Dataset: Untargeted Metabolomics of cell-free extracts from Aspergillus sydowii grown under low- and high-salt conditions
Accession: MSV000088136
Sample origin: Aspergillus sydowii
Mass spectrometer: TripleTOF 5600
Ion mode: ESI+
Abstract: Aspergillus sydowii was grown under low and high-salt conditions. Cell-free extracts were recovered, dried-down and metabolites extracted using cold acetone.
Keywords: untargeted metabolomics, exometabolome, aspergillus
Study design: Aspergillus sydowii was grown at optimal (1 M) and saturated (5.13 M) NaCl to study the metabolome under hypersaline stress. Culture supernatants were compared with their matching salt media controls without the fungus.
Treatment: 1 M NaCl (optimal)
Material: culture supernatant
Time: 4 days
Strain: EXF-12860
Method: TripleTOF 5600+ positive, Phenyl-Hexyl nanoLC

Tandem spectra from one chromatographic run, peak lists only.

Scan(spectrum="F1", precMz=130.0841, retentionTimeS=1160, mzs=np.array([61.0305,88.9502,89.0602]), intensities=np.array([287,11,999]))

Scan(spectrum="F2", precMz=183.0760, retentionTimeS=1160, mzs=np.array([80.9947,97.9678,98.9859,105.0320,109.0231,127.0144,127.0348,137.0524,137.9636,138.9684,141.9574,142.0025,155.0490,155.0658,165.0516,165.0819,165.1308,183.0799]), intensities=np.array([28,33,63,46,41,77,27,68,111,36,224,18,135,40,25,28,20,999]))

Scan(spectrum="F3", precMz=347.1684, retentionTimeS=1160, mzs=np.array([111.0110,129.0171,139.0060,157.0157,185.0806,189.1306,217.0415,219.2067,233.1449,237.2193,237.2288,258.1436,311.2449,324.2183,329.1628,329.1813,329.2256,330.2413]), intensities=np.array([192,635,108,172,999,341,116,257,120,234,154,126,419,141,178,142,221,143]))

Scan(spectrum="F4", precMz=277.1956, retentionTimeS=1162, mzs=np.array([59.0370,73.0481,75.0250,75.0301,93.0332,117.0749,135.0743,135.0833,149.0753,157.0944,173.0095,217.1430,219.0466,219.1540,235.1624]), intensities=np.array([11,49,37,12,97,386,50,17,26,36,38,999,21,824,22]))

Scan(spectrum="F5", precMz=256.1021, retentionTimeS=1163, mzs=np.array([119.0846,129.0243,131.0474,133.0633,135.0768,135.0880,136.0797,138.0337,160.0451,185.0117,203.1810,210.1266,215.0564,227.0815,233.0578,236.0753,239.1642]), intensities=np.array([197,94,63,719,515,113,97,98,999,396,39,482,163,919,127,213,171]))

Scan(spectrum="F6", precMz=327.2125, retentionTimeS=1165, mzs=np.array([57.0752,98.9865,174.9847,175.0042,239.1670,250.9894,251.0065,259.1572,259.1731,277.1755,281.0617,285.2837,309.1768,309.2127]), intensities=np.array([124,489,469,469,506,259,432,88,264,999,549,92,288,672]))

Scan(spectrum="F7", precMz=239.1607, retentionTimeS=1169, mzs=np.array([95.0836,109.1004,123.0017,123.0143,151.0335,165.0059,193.0401,197.0709,197.0817,219.1381,219.1508,221.0276,221.0706,221.0957,221.1523,221.1949]), intensities=np.array([85,61,32,97,144,75,568,164,205,346,86,87,130,999,565,348]))

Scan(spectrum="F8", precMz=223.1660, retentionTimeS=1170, mzs=np.array([121.0954,135.0817,139.0375,145.0998,149.0228,161.1337,163.1582,177.0535,187.1490,190.9965,205.1601,205.1978,207.0324,209.0140,223.1678]), intensities=np.array([11,17,56,10,118,14,21,105,113,29,61,17,999,45,197]))

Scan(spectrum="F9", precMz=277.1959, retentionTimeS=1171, mzs=np.array([59.0315,75.0247,91.0554,93.0360,93.0441,117.0732,135.0678,149.0824,161.0966,173.0095,188.9866,217.1405,219.1573,231.0633,259.2034,277.1949]), intensities=np.array([17,102,56,14,14,249,26,45,37,116,162,999,503,11,24,317]))

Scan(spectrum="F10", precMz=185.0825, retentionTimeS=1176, mzs=np.array([97.1005,98.9606,99.9708,106.0367,107.0406,111.1199,114.9558,115.9655,127.0228,139.1076,139.9656,139.9897,140.9935,143.9586,149.1315,161.9707,167.1466,185.0854]), intensities=np.array([33,31,129,85,93,28,173,43,34,27,31,59,96,735,61,38,58,999]))

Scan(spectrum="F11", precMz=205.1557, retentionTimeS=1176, mzs=np.array([107.0844,121.0980,128.9478,131.0815,133.1028,145.1022,147.1240,149.0218,149.1310,159.1178,159.9695,161.1353,186.9984,187.0305,187.0659,187.1133,187.1482,205.1564]), intensities=np.array([67,40,56,47,63,184,79,322,57,167,79,286,57,64,50,103,932,999]))

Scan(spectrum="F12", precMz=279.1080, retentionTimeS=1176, mzs=np.array([57.0717,133.0637,149.0228,201.0434,205.0851,219.1529,221.1533,261.1233,261.2145]), intensities=np.array([10,18,999,19,108,36,25,16,12]))

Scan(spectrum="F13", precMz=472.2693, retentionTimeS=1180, mzs=np.array([120.0563,123.1202,146.0723,202.1341,215.0827,271.1534,470.7541,472.2715]), intensities=np.array([281,13,58,186,13,10,16,999]))

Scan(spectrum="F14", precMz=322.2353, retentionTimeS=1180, mzs=np.array([93.0733,133.1008,143.0797,151.1107,158.9755,188.9843,209.1257,211.1447,211.1566,234.0210,234.0468,247.1770,259.2051,269.1940,287.1934,304.1953,304.2459,305.2086]), intensities=np.array([259,502,177,484,315,999,268,215,276,655,227,553,179,706,467,194,238,226]))

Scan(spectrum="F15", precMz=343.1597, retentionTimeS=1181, mzs=np.array([71.0877,101.0256,132.0449,157.0073,163.1150,233.0766,240.2356,251.0822,255.1382,281.0349,281.0509,297.1244,297.1978,302.1496,307.2034,307.2585,325.1839,325.2313]), intensities=np.array([70,84,293,93,71,127,158,331,111,70,257,999,80,113,65,65,284,84]))

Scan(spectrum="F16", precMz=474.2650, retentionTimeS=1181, mzs=np.array([60.0578,105.0286,122.0525,123.1162,124.1146,133.0631,133.0771,148.0627,150.0718,203.1362,204.1294,215.0781,216.0537,216.1232,220.1437,355.0785,474.2691]), intensities=np.array([95,15,265,6,22,48,10,75,25,60,182,15,30,22,15,28,999]))

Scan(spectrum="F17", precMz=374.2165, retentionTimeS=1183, mzs=np.array([73.0472,87.0448,124.1111,160.0971,256.1511,266.9885,268.9855,269.0018,269.9948,288.1761,320.2424,338.2592,356.0707,356.2093,356.2708,357.0846,358.0648,374.2159]), intensities=np.array([59,54,76,191,120,53,74,102,391,119,56,252,88,65,479,53,999,612]))

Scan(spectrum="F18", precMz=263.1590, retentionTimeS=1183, mzs=np.array([95.0887,105.0349,121.0322,121.1031,139.0384,147.0743,203.1441,205.0751,217.1365,217.1618,219.1462,222.1599,227.1854,233.1216,245.1508,245.1883,245.2215,263.1622]), intensities=np.array([11,38,35,9,130,14,20,29,70,100,8,8,26,17,189,18,9,999]))

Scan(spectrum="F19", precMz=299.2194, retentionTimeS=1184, mzs=np.array([105.0315,129.0543,147.0447,187.0026,197.1848,211.1576,225.1862,253.0820,253.1212,253.1972,257.2532,263.2405,271.2008,281.0510,281.2078,281.2456,283.0495,299.2212]), intensities=np.array([70,127,56,124,192,67,109,58,52,49,65,50,57,107,49,163,670,999]))

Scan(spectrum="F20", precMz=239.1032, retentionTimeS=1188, mzs=np.array([123.0788,145.0100,151.0323,165.0130,185.1299,193.0447,193.1003,193.1988,197.0762,197.0935,203.1427,203.1853,211.2049,219.1389,221.0848,221.1561,221.1875,239.1001]), intensities=np.array([54,37,78,83,46,239,379,50,145,87,61,81,55,429,106,605,85,999]))

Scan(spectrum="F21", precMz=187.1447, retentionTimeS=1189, mzs=np.array([98.9760,107.0870,113.9711,117.9599,119.0858,128.9498,131.0891,131.9479,140.9853,141.1288,141.9578,145.1023,145.9577,155.1035,159.1194,159.1340,171.9759,187.1485]), intensities=np.array([59,11,19,30,11,55,74,12,37,17,106,101,99,18,44,13,23,999]))

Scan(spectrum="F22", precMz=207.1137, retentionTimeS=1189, mzs=np.array([73.0658,85.0665,133.0616,133.1045,142.9988,147.1151,149.0256,149.0578,149.1367,161.1345,165.0462,179.0870,187.1479,189.0684,189.0951,189.1600,192.0945,207.1169]), intensities=np.array([27,21,25,20,19,24,40,49,62,22,26,37,24,24,20,131,98,999]))

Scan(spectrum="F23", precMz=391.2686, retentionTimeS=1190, mzs=np.array([55.0202,59.0508,87.0825,113.0594,145.1225,149.0221,167.0317,173.1546,203.1695,279.1543,299.1942,303.0698,315.2256,345.0583,355.2033,367.1777,373.2062,374.1025]), intensities=np.array([97,71,209,999,492,777,280,73,108,184,72,72,98,77,78,79,120,107]))

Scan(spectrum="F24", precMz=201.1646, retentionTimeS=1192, mzs=np.array([73.0480,81.0714,87.0625,111.0435,127.0939,129.0546,137.9672,141.9361,142.9947,143.1447,155.1239,159.9667,163.1110,172.0920,173.1263,173.1388,182.9657,201.1652]), intensities=np.array([52,29,56,34,93,51,22,23,57,30,999,32,24,75,34,17,146,823]))

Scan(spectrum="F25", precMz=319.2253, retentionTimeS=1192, mzs=np.array([93.0703,133.1004,151.1122,159.1163,173.0122,175.1148,177.0865,193.1235,203.1368,217.1494,233.1520,243.1730,245.1479,251.1272,251.1657,283.1993,301.2169,319.2212]), intensities=np.array([69,310,306,98,102,69,82,67,78,86,297,131,177,169,103,131,494,999]))

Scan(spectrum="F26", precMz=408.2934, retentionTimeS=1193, mzs=np.array([59.0494,113.0596,117.0998,127.1145,141.0940,145.1219,189.1105,203.1600,203.1721,249.1626,261.2051,277.1608,315.2084,367.1793,390.1767,390.2032,391.2594,391.2859]), intensities=np.array([71,999,50,70,190,112,149,161,103,65,67,51,55,59,41,61,499,112]))

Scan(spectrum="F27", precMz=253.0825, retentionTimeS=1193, mzs=np.array([105.0336,133.0659,137.1016,141.0535,141.0724,147.0428,155.0829,179.1092,197.1195,207.1139,208.1782,211.0716,211.2192,217.2021,225.0865,235.0849,235.1103,235.1987]), intensities=np.array([117,17,24,127,18,157,19,150,999,22,36,22,22,52,200,36,63,39]))

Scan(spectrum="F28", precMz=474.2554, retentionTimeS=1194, mzs=np.array([60.0579,92.0598,187.1394,245.1433,312.2070,339.0919]), intensities=np.array([999,53,25,87,131,137]))

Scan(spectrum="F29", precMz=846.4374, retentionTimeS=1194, mzs=np.array([107.0855,117.0695,119.0856,129.0539,133.0657,135.0816,147.0640,281.1395,295.1179,397.1965,415.2104,432.2417]), intensities=np.array([14,18,611,15,25,218,44,238,28,17,999,16]))

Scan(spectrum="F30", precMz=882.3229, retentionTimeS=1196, mzs=np.array([199.9777,248.0140,261.0196,274.0299,278.0284,304.0398,316.0286,318.0433,334.0562,352.0673,394.0747,420.0797,438.1167,468.1256,469.1320,470.1186,470.1505,586.2022]), intensities=np.array([315,693,567,999,332,788,304,299,641,464,583,296,700,798,852,286,556,440]))

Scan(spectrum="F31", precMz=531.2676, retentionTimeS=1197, mzs=np.array([91.0548,111.0439,119.0855,133.0649,135.0806,157.0992,177.0901,199.1117,235.1472,237.1646,243.1021,261.1125,263.1283,307.1174,397.2024,411.1791,531.2746]), intensities=np.array([14,12,999,211,22,13,12,18,36,12,40,23,143,33,51,60,197]))

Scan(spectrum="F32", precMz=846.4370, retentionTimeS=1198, mzs=np.array([119.0859,129.0555,133.0628,135.0804,147.0661,247.0997,277.1132,281.1398,295.1204,397.1887,415.2089]), intensities=np.array([580,21,15,194,38,13,11,226,41,20,999]))

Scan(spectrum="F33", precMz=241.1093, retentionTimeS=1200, mzs=np.array([105.0337,134.0667,157.0639,161.0604,162.0635,163.0381,163.0669,188.1503,195.1072,197.0979,199.0722,205.0952,206.1676,221.0937,223.1019,223.1723,223.2004,241.1126]), intensities=np.array([160,11,13,19,79,52,126,35,34,11,54,13,13,15,129,31,12,999]))

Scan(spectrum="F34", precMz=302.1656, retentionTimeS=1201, mzs=np.array([84.0457,114.0539,115.0417,122.1093,123.1165,125.0949,162.0407,170.1173,197.0973,221.0895,225.0892,256.1284,256.2123,258.0812,261.0876,267.2079,284.0680,284.0835]), intensities=np.array([44,65,50,50,349,40,70,101,111,137,999,43,37,435,292,43,80,69]))

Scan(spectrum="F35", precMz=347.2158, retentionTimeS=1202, mzs=np.array([119.0865,121.1049,123.0746,189.1249,190.0464,213.0607,219.1541,221.0927,225.0883,280.1006,293.2106,301.1269,301.1468,301.2321,311.2609,329.2325,330.2022,347.2200]), intensities=np.array([329,369,349,784,347,875,713,436,503,386,430,727,364,945,850,760,381,999]))

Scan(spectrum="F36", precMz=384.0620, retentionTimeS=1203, mzs=np.array([105.0349,202.9851,220.0871,221.0913,224.0356,234.9656,258.0774,264.0235,265.0637,266.0383,282.0345,292.0149,294.0315,299.0427,309.0294,310.0307,338.0071,338.0258]), intensities=np.array([127,130,775,115,180,125,167,999,86,391,314,712,268,122,181,479,94,301]))

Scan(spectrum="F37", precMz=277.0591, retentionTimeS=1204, mzs=np.array([73.0465,75.0281,91.0536,93.0390,117.0729,121.0997,135.0700,149.0834,157.1029,159.1110,161.0964,173.0072,188.9875,213.1781,215.1255,217.1387,219.1570,237.1685]), intensities=np.array([18,47,37,54,256,16,30,31,42,40,17,23,45,20,20,999,578,36]))

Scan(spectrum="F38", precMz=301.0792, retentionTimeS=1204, mzs=np.array([133.1001,149.1283,151.1152,173.1344,177.0323,185.1294,205.1281,213.1687,221.0932,225.1679,227.1777,243.1803,255.2110,265.0583,283.0708,283.2011,285.0562,301.0803]), intensities=np.array([43,30,49,59,72,48,35,32,48,46,33,39,245,45,706,96,31,999]))

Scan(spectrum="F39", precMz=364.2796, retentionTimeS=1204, mzs=np.array([133.1078,135.1158,151.1104,166.1710,199.1435,258.0876,277.0630,304.1466,323.0561,364.2743]), intensities=np.array([102,34,391,113,41,365,146,153,999,739]))

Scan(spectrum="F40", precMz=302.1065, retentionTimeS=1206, mzs=np.array([123.1163,125.0981,197.1013,221.0993,225.0914,249.0744,256.1677,256.2113,258.0823,261.0878,267.0880,272.0594,277.0529,284.0704,284.1109,284.2078,285.1789,295.0680]), intensities=np.array([46,34,33,89,186,57,22,19,999,525,44,29,181,172,39,46,18,33]))

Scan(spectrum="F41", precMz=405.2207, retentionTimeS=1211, mzs=np.array([317.1670,317.2499,323.0117]), intensities=np.array([999,161,655]))

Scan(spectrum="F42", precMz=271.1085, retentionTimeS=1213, mzs=np.array([135.0799,153.0951,160.0434,169.0878,183.0786,197.0772,197.1396,205.0730,211.1467,217.1877,225.1466,225.1605,227.0846,229.2170,235.2172,253.1545,253.1930,253.2158]), intensities=np.array([444,221,709,455,191,711,262,213,330,187,173,249,999,600,194,554,356,225]))

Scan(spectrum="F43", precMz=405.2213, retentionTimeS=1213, mzs=np.array([323.0120,337.1053,367.1728]), intensities=np.array([999,227,947]))

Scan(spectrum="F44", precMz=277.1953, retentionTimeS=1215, mzs=np.array([75.0265,91.0545,93.0409,117.0713,129.0678,135.0557,135.1197,149.0864,173.0172,187.0919,188.9797,191.1304,201.1182,217.1413,219.1559,221.1411,236.0572,237.1781]), intensities=np.array([65,51,14,249,16,22,22,12,13,13,20,20,34,999,447,14,22,15]))

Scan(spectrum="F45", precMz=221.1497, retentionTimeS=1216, mzs=np.array([57.0792,107.0845,111.0852,121.0654,135.1156,137.0977,139.0577,147.0743,153.0945,161.0926,165.0925,175.1493,193.1594,203.0978,203.1813,206.1609,206.1707,219.1373]), intensities=np.array([55,75,63,112,135,190,68,70,157,259,708,374,999,103,202,85,83,476]))

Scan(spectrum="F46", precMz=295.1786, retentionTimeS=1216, mzs=np.array([139.1122,193.0654,193.1259,217.1364,221.1116,221.1642,239.1237,249.0433,249.0588,249.1546,249.2255,259.1668,259.2054,267.2035,277.1738,277.2173,277.2559,295.1811]), intensities=np.array([26,17,21,18,19,24,76,31,67,18,23,29,25,22,29,260,20,999]))

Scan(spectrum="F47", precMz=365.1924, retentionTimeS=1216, mzs=np.array([57.0738,129.0548,137.0943,139.0760,163.0831,167.1379,177.1279,191.1473,193.1669,195.1427,219.1321,219.1545,237.1437,237.1611,291.1299,293.1431,365.1932]), intensities=np.array([9,131,21,5,18,9,46,10,32,94,36,7,32,7,22,78,999]))

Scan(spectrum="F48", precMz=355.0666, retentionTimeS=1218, mzs=np.array([73.0487,119.0841,266.9940]), intensities=np.array([116,148,999]))

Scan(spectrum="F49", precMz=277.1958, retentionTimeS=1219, mzs=np.array([75.0273,91.0558,117.0719,127.0857,135.0677,147.1196,149.0735,149.1312,157.0983,189.1189,215.1199,217.1407,219.0544,219.1544,241.2062,259.1245,259.1699,259.2221]), intensities=np.array([74,41,249,30,72,20,20,26,27,22,48,999,60,537,33,17,35,35]))

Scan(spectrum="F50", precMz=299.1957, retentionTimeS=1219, mzs=np.array([155.0853,155.1073,159.1206,186.9915,211.1477,211.1594,215.1070,239.1397,243.0686,253.1989,257.2406,263.1939,267.0344,281.0435,281.0569,281.1868,281.2436,283.0490]), intensities=np.array([31,62,47,60,99,77,36,58,63,643,50,91,66,109,73,240,63,999]))

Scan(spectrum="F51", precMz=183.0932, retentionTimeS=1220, mzs=np.array([80.9925,97.9676,98.9839,105.0341,109.0241,123.0386,127.0154,127.0346,137.0168,137.0540,137.9640,138.9728,141.9355,141.9586,153.9565,155.0466,165.0846,165.1226]), intensities=np.array([120,160,267,836,81,38,417,96,74,170,417,190,260,752,46,999,41,42]))

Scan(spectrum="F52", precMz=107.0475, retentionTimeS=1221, mzs=np.array([61.0309,79.0556,89.0611,107.0500]), intensities=np.array([999,14,110,195]))

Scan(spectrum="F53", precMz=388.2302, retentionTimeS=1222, mzs=np.array([106.0764,255.1582,355.0464,355.0621,355.0800,371.1032,388.2253]), intensities=np.array([65,202,357,983,977,999,374]))

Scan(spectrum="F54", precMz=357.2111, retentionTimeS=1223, mzs=np.array([57.0712,115.0407,195.1394,198.1257,212.1434,241.0786,257.2494,267.0033,268.9919,269.1199,293.2071,311.2098,321.1832,322.2346,339.1782,339.2075,339.2621,341.0082]), intensities=np.array([118,105,164,778,999,85,182,102,135,77,94,740,112,127,180,173,87,304]))

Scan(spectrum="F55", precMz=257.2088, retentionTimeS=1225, mzs=np.array([109.1012,145.1156,145.1261,149.1371,153.1253,201.0759,239.2050,257.2072]), intensities=np.array([48,55,28,56,38,195,354,999]))

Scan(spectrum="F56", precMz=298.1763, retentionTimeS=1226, mzs=np.array([105.0379,130.0537,169.0768,240.1685,249.9867,253.1172,266.0157,266.0398,280.2198,280.2670,281.0517,282.0514]), intensities=np.array([11,38,21,17,26,26,54,18,37,18,83,999]))

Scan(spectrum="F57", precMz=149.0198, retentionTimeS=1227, mzs=np.array([59.0530,61.0309,61.0489,65.0402,73.0653,89.0603,90.0658,91.0657,98.9761,105.0258,107.0496,121.0343,121.1002,126.9674,131.0533,133.0115,140.0041,149.0229]), intensities=np.array([10,81,11,8,28,340,11,13,8,15,25,14,23,12,22,13,13,999]))

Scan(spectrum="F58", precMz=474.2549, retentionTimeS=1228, mzs=np.array([60.0567,105.0708,133.1009,189.0721,218.1060,295.1201,429.1675,429.1807,429.1966,474.2576]), intensities=np.array([519,999,27,194,104,121,73,195,657,153]))

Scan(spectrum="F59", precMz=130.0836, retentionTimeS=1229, mzs=np.array([61.0301,89.0603,130.0874]), intensities=np.array([340,999,13]))

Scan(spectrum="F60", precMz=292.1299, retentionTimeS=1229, mzs=np.array([105.0334,144.0767,158.9718,158.9802,160.9829,161.0550,183.1747,188.0156,188.9839,227.9114,234.0200,245.1588,246.1263,250.1923,257.2135,275.2140,275.2278,292.1321]), intensities=np.array([27,18,36,18,24,16,67,36,66,19,75,64,165,39,343,29,19,999]))

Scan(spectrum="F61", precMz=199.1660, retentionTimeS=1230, mzs=np.array([55.0554,69.0726,111.0408,111.1150,143.0108,157.0544,157.0653,158.0386,169.0895,181.1516,199.1685]), intensities=np.array([38,282,125,999,61,149,64,85,133,46,743]))

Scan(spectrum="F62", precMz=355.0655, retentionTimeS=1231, mzs=np.array([73.0468,135.0810,157.1009,161.0927,173.0941,185.0889,207.0971,221.1174,250.9681,266.9984,281.0498,281.1248,284.9983,299.1472,314.1569,337.1851,337.2266,355.0700]), intensities=np.array([49,41,25,31,22,30,26,31,26,348,25,44,36,60,38,22,26,999]))

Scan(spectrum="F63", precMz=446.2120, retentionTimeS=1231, mzs=np.array([73.0475,105.0703,121.0604,129.0533,133.0993,147.0682,148.0675,189.0739,215.1193,295.1204,325.9919,341.0160,341.0408,342.0184,356.0702,411.1900,429.1913,430.0931]), intensities=np.array([74,833,60,121,46,57,42,200,51,81,107,205,91,999,37,45,542,225]))

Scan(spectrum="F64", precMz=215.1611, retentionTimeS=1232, mzs=np.array([98.9761,109.1067,127.0121,127.1109,129.0032,130.9994,142.0046,155.1070,157.0156,157.0356,157.0887,157.1253,174.0133,175.0456,183.1755,186.1164,197.0926,197.1498]), intensities=np.array([69,160,63,999,142,106,53,55,123,323,92,74,59,83,60,101,94,146]))

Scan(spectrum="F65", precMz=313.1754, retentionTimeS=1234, mzs=np.array([91.0550,113.1000,121.1015,139.1138,149.0245,157.0981,223.0636,223.0816,225.1387,239.1351,249.2222,257.2389,259.2017,267.0306,267.1659,277.2162,295.1521,295.2243]), intensities=np.array([55,31,22,66,114,37,24,24,25,29,36,58,53,37,48,349,36,999]))

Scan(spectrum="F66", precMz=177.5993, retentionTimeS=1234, mzs=np.array([61.0308,71.0856,81.0695,89.0612,90.9292,109.1007,121.0993,131.0000,157.0892,165.1727,166.0960]), intensities=np.array([367,11,12,999,10,19,12,167,95,14,21]))

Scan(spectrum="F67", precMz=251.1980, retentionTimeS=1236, mzs=np.array([121.0286,135.1172,139.0394,149.0234,177.0542,191.1812,205.0830,205.0974,205.1138,215.1503,217.1393,219.1530,219.1735,223.1467,233.0795,233.1299,233.1916,251.1989]), intensities=np.array([97,71,273,999,523,232,78,42,47,46,123,90,247,166,43,66,54,436]))

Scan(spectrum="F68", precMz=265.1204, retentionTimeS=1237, mzs=np.array([91.0546,117.0711,119.0852,135.0621,149.0799,159.1167,177.1078,187.0911,215.1244,217.1409,219.1563,237.1656,245.1714,247.1872]), intensities=np.array([28,15,18,26,18,17,12,13,11,999,890,30,307,169]))

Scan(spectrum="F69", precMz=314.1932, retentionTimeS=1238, mzs=np.array([91.0541,107.0878,112.1091,122.1120,123.1145,126.0909,139.1104,142.1221,182.1543,225.1243,254.8683,268.2133,269.1915,273.1158,295.8894,296.2255,297.1856,314.1924]), intensities=np.array([35,28,52,83,86,147,28,48,440,48,51,79,73,31,35,277,83,999]))

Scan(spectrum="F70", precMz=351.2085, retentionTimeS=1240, mzs=np.array([99.0787,149.0976,175.1147,176.1186,232.1379,239.1368,259.1583,277.1852,277.2140,279.2175,295.1348,295.1528,295.2203,305.1907,315.1829,315.2359,333.2509,351.2081]), intensities=np.array([53,81,42,73,123,44,54,40,216,64,41,172,78,54,135,51,52,999]))

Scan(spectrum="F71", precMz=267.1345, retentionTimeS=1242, mzs=np.array([91.0561,98.9852,105.0339,119.0851,145.1014,155.0455,211.1082,211.1276,217.1362,218.1432,219.1396,220.1564,221.1546,225.1124,239.1639,247.1716,249.1297,249.1852]), intensities=np.array([51,337,56,61,48,312,251,37,39,110,998,69,999,78,46,278,134,235]))

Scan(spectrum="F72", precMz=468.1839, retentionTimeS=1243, mzs=np.array([123.1191,173.0783,299.0741,299.1051,303.0856,421.1841,421.2105,423.1573,450.2580,468.1813]), intensities=np.array([16,25,975,22,16,866,86,80,20,999]))

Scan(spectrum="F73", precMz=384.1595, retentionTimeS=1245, mzs=np.array([81.0721,161.0681,195.1229,202.1061,213.0353,225.2384,270.2489,271.2403,285.1892,321.2542,337.1601,337.1879,343.1865,348.2717,349.2321,366.2235,367.1907,367.2191]), intensities=np.array([42,29,32,67,999,17,37,65,38,10,625,52,10,95,11,11,32,22]))

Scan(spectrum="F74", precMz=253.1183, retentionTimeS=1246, mzs=np.array([105.0357,105.0684,129.0683,131.0775,131.0876,137.1313,157.0628,161.0623,175.0769,179.1022,193.0985,197.1110,207.1142,217.1024,220.0937,235.1113,235.1567]), intensities=np.array([329,37,85,25,143,34,139,217,434,29,45,111,165,95,42,999,33]))
